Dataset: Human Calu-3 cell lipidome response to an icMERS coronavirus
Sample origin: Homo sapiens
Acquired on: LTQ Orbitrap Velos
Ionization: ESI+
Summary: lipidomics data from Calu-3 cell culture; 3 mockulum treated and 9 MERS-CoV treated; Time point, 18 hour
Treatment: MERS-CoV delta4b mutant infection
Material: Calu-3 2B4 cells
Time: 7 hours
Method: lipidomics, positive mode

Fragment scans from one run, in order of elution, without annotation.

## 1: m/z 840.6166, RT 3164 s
184.070:12 504.479:11 579.325:15 627.605:14 629.633:57 635.359:11 641.564:18 653.614:87 654.597:180 655.590:999 699.559:20 755.598:15 780.799:11 781.592:19 782.631:405 822.567:31

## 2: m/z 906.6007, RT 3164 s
247.945:21 308.082:111 341.209:27 429.047:102 478.384:204 480.476:23 503.491:19 526.342:406 527.385:87 528.393:69 546.513:28 599.659:21 600.773:20 601.575:20 602.257:35 603.324:24 605.810:22 622.395:21 629.704:41 640.371:21 647.804:33 650.263:237 651.517:30 707.698:22 744.668:21 748.408:25 783.698:27 845.776:76 846.566:999 847.637:288 848.747:84 870.860:23 876.893:33 888.794:131 889.675:80 897.794:20

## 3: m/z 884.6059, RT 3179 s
183.993:107 309.985:33 364.415:30 476.274:130 478.340:86 502.383:256 503.447:116 504.472:143 576.597:40 599.902:54 602.318:72 603.462:46 605.686:106 627.396:58 628.339:379 629.459:92 655.683:29 685.786:34 690.663:54 698.533:67 699.705:52 746.709:34 758.642:91 778.712:44 782.805:32 796.137:32 798.856:45 822.732:39 823.630:100 824.547:999 825.444:329 826.570:100 840.556:36 865.919:45 866.795:135 867.699:170

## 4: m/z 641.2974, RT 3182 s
151.113:12 249.263:45 267.175:747 339.969:342 622.580:48 624.211:999

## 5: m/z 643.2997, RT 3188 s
137.159:11 151.060:20 165.086:13 247.191:10 249.276:36 267.193:581 268.308:205 269.255:190 339.977:138 341.095:117 341.959:194 359.306:38 569.662:30 624.397:60 625.581:232 626.347:999

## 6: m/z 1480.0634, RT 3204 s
90.127:12 93.945:12 96.952:11 98.983:36 122.079:12 124.999:125 184.073:999 185.076:171 186.077:63 221.095:13 235.194:14 251.086:12 266.875:14 354.142:12 363.216:13 380.905:17 476.296:13 695.066:16 810.166:14 1249.322:17

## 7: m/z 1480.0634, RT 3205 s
690.791:34 691.872:28 720.721:308 721.643:926 722.663:696 723.756:265 733.702:47 734.711:45 735.746:179 736.717:147 737.637:45 748.688:25 758.678:300 759.678:795 760.679:999 761.615:480 762.239:29 772.711:59 773.637:150 774.693:167 775.737:87 791.821:24 807.514:42 903.986:31 904.972:52 905.755:44 906.755:62 932.572:23 941.618:45 942.923:44 943.787:99 974.674:22 1102.252:123 1116.101:53 1369.905:34 1422.080:112

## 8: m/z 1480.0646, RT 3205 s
690.624:18 720.588:606 721.577:711 722.630:403 733.704:31 734.707:81 735.701:128 736.603:62 742.571:16 746.573:12 747.652:32 758.635:527 759.634:999 760.615:719 761.333:20 772.689:87 773.708:159 774.658:116 790.742:16 903.977:18 904.845:29 905.784:28 941.754:14 942.762:61 943.827:89 1100.901:13 1101.936:12 1237.894:10 1421.147:127

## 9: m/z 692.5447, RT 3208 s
184.013:999 185.015:245 186.004:72 450.401:31 451.359:44 452.341:22 481.525:12

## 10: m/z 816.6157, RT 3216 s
184.055:139 458.301:14 478.451:10 502.444:11 526.549:15 605.660:810 617.742:29 629.773:124 630.678:146 631.697:999 633.766:15 644.683:18 662.679:12 675.715:118 688.604:10 718.626:227 724.572:11 756.514:43 757.627:383 758.707:285 760.657:35 773.525:20 774.820:10 798.728:80 799.792:91

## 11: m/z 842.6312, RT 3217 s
183.995:498 341.403:12 342.283:16 501.299:11 502.302:11 556.473:11 559.359:22 560.339:27 631.825:34 643.710:12 655.673:137 656.650:175 657.661:999 659.192:20 670.686:14 700.972:11 755.605:16 782.657:27 783.641:108 784.663:274 824.811:70 825.642:21

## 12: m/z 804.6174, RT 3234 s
184.003:66 603.703:11 604.784:17 605.629:956 619.731:41 621.578:103 649.605:70 663.564:17 744.842:107 745.587:700 746.640:999 761.493:30 786.691:18

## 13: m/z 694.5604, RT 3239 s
124.999:25 184.073:999 185.076:261 186.077:110

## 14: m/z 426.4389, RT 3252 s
111.050:28 137.083:35 170.204:28 180.025:30 189.013:27 197.092:35 198.195:51 205.144:26 211.149:33 231.272:23 252.307:29 259.325:71 269.240:29 272.111:36 283.264:32 291.230:37 298.350:31 305.292:32 315.388:30 323.344:31 349.411:27 352.379:85 355.155:26 366.321:114 367.345:65 368.748:87 370.346:26 380.466:100 382.435:35 384.382:32 390.420:80 391.428:26 395.440:59 397.340:42 408.381:999 409.469:623

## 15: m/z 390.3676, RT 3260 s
95.085:35 103.108:23 128.078:23 132.007:24 133.885:25 137.947:26 148.944:20 148.948:20 241.830:31 292.299:782 293.077:24 306.875:21 372.314:23 390.370:999

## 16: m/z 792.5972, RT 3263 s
184.031:281 605.650:17 606.712:23 607.676:115 651.603:999

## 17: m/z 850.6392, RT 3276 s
221.911:31 341.278:13 566.314:25 629.570:15 637.721:44 651.552:999 652.152:22 665.580:76 709.674:13 729.439:23 735.633:10 748.692:14 749.592:92 752.751:53 763.685:39 768.594:250 790.523:10 791.558:43 792.657:103 807.504:26 832.564:24

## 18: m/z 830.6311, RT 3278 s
146.981:407 162.955:11 184.073:318 246.088:35 247.092:22 341.303:27 487.219:18 515.253:20 625.517:166 647.498:999 771.491:128

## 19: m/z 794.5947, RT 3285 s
184.025:999 184.996:164 186.013:25 483.494:11 611.584:108 653.600:16 735.547:586

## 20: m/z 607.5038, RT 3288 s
135.076:30 149.135:21 163.146:18 169.097:19 171.054:19 183.097:26 185.116:21 187.151:20 197.115:19 199.132:21 209.241:23 211.142:24 213.235:19 221.145:23 223.254:23 225.028:33 227.153:20 237.253:18 249.294:20 261.294:61 265.225:78 266.289:60 267.229:54 268.292:24 277.330:38 279.285:999 281.264:18 291.322:31 309.264:56 311.299:18 323.344:21 532.777:20 533.575:26 551.448:126 571.578:22 589.607:125

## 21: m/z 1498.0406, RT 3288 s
364.431:19 385.386:44 386.309:25 597.601:18 608.623:42 655.717:19 692.992:16 706.687:40 716.622:34 718.723:58 719.597:16 731.648:339 732.683:683 746.686:49 748.581:175 749.625:260 750.579:173 756.624:19 766.633:999 767.735:303 780.649:227 781.818:27 782.771:33 792.615:46 793.602:21 794.579:32 807.413:18 808.574:16 891.689:34 915.707:33 949.790:265 950.726:360 972.074:23 972.839:35 1140.879:17 1439.151:39

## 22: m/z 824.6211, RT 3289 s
173.999:14 183.968:490 185.058:118 186.107:22 222.066:52 261.955:30 269.302:17 313.331:14 490.480:16 493.410:16 502.379:21 521.323:16 528.382:16 542.409:19 625.626:210 638.828:43 639.634:999 641.481:46 647.526:17 652.947:15 683.666:29 723.683:32 726.457:56 727.153:15 737.646:53 742.602:210 748.790:15 761.746:16 763.924:16 764.698:66 765.591:190 766.629:525 768.623:15 789.667:25 806.707:122 807.890:28

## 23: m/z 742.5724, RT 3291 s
184.006:597 476.374:11 502.382:30 601.558:999 602.187:26 681.675:35 682.532:282 683.514:118

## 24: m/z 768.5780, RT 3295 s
183.982:999 184.958:154 186.000:37 480.380:11 481.440:13 526.421:25 527.337:62 528.341:24 585.518:27 627.546:64 670.499:16 708.590:78 709.540:170

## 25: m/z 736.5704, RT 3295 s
124.999:32 184.073:999 185.076:251 186.077:106

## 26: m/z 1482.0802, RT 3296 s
476.330:57 681.744:75 690.575:63 705.600:70 716.552:762 717.638:614 730.759:72 731.590:72 734.649:200 735.696:266 736.707:227 737.607:137 740.641:124 741.735:112 746.623:125 747.665:345 748.677:370 749.618:80 750.722:74 762.697:69 764.692:112 765.947:332 766.685:797 767.639:999 780.695:136 781.559:79 792.735:71 793.797:93 899.649:83 900.422:72 919.729:74 931.599:59 1116.158:68 1117.143:72 1124.809:155 1424.101:198

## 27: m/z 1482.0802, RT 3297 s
496.563:34 681.646:73 690.771:37 705.620:50 716.650:867 718.658:52 720.714:31 730.685:104 734.104:42 734.749:392 735.679:866 736.782:398 737.832:39 740.515:280 744.947:32 745.829:216 746.722:427 747.672:922 748.765:508 749.657:65 750.792:81 760.707:80 761.685:127 762.765:66 764.712:176 766.635:999 780.695:181 788.961:32 792.862:75 899.748:80 917.844:59 918.803:56 930.661:55 949.740:42 1123.487:60 1423.110:138

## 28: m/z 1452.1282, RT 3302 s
716.647:28 718.604:999 719.589:56 732.689:110 734.598:643 735.594:65 748.629:132 749.628:12 803.630:10 901.713:32 917.707:87 918.707:10 1393.101:45

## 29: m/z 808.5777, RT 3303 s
184.014:999 184.999:20 478.374:11 524.492:12 583.683:23 609.731:14 623.702:21 624.622:67 625.711:38 628.813:14 653.664:20 747.629:47 748.608:428 749.599:222 750.663:22 756.748:14 790.701:17

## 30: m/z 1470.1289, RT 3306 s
734.763:638 735.716:999 736.657:542 748.724:86 749.716:157 750.682:87 820.782:12 821.810:10 917.721:30 918.746:73 919.754:50 1411.096:62

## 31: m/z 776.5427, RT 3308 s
184.025:45 292.325:18 385.325:167 386.333:330 387.326:217 389.727:15 390.347:667 391.330:999 392.329:497 416.402:14 577.635:13 635.651:22 717.629:12 757.658:75 758.634:287

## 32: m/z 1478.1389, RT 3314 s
716.691:17 717.773:42 718.617:999 732.640:107 734.572:139 735.587:15 743.702:19 744.642:240 748.688:30 758.649:30 760.615:709 761.593:34 762.616:17 774.628:135 845.770:12 884.717:14 901.631:37 917.752:23 943.680:91 1419.065:71

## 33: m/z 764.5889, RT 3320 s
124.999:38 127.004:13 184.073:999 185.076:449 186.077:435 187.080:95 188.082:16

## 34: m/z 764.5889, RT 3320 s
184.026:999 185.023:513 186.008:519 186.985:123 188.071:19 498.415:16 499.381:12 705.562:117 721.646:14

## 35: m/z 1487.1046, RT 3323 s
599.691:274 667.594:310 692.543:95 719.233:182 719.843:152 726.624:290 731.990:149 732.821:176 742.683:116 743.574:220 744.649:686 745.686:598 756.814:105 761.829:291 768.611:190 769.673:999 780.660:100 782.700:808 783.540:37 795.649:168 804.913:219 884.860:350 1293.447:116

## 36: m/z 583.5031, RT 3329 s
129.015:22 130.979:23 133.056:22 135.042:36 149.039:23 157.064:26 163.155:22 171.018:46 173.140:23 175.036:22 185.117:35 187.132:30 189.056:28 199.067:24 201.067:61 203.161:103 213.131:27 243.167:27 259.211:27 261.260:56 267.167:64 269.182:204 271.247:51 277.218:78 279.220:999 281.267:24 285.159:135 287.191:68 303.267:28 305.210:37 425.521:45 481.529:22 491.516:128 509.503:82 547.522:57 565.532:302

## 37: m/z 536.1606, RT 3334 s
147.065:207 149.045:343 167.055:26 207.032:18 221.084:127 223.063:91 225.042:22 239.094:26 281.050:999 297.082:14 299.061:457 326.965:140 341.017:152 344.975:103 355.069:25 359.028:71 415.036:459 503.106:27

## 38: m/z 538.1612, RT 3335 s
97.107:23 147.065:264 149.044:456 151.041:106 195.943:26 221.083:138 223.065:73 223.079:68 225.058:47 236.146:26 281.050:847 282.050:369 283.047:882 299.060:376 300.061:143 301.058:402 328.962:128 341.017:77 342.018:66 343.014:156 344.972:53 345.974:33 346.974:85 361.026:73 415.034:143 416.036:149 417.033:999 439.720:33 505.105:249 533.547:25

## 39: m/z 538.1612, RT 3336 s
281.059:133 282.059:80 283.044:142 299.052:25 300.048:14 301.040:21 503.540:18 504.256:114 505.170:443 520.216:353 521.167:999

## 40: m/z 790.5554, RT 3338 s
183.990:108 185.005:27 185.985:20 605.614:999 649.594:29 667.508:15 692.540:13 730.704:11 731.579:169 747.615:10
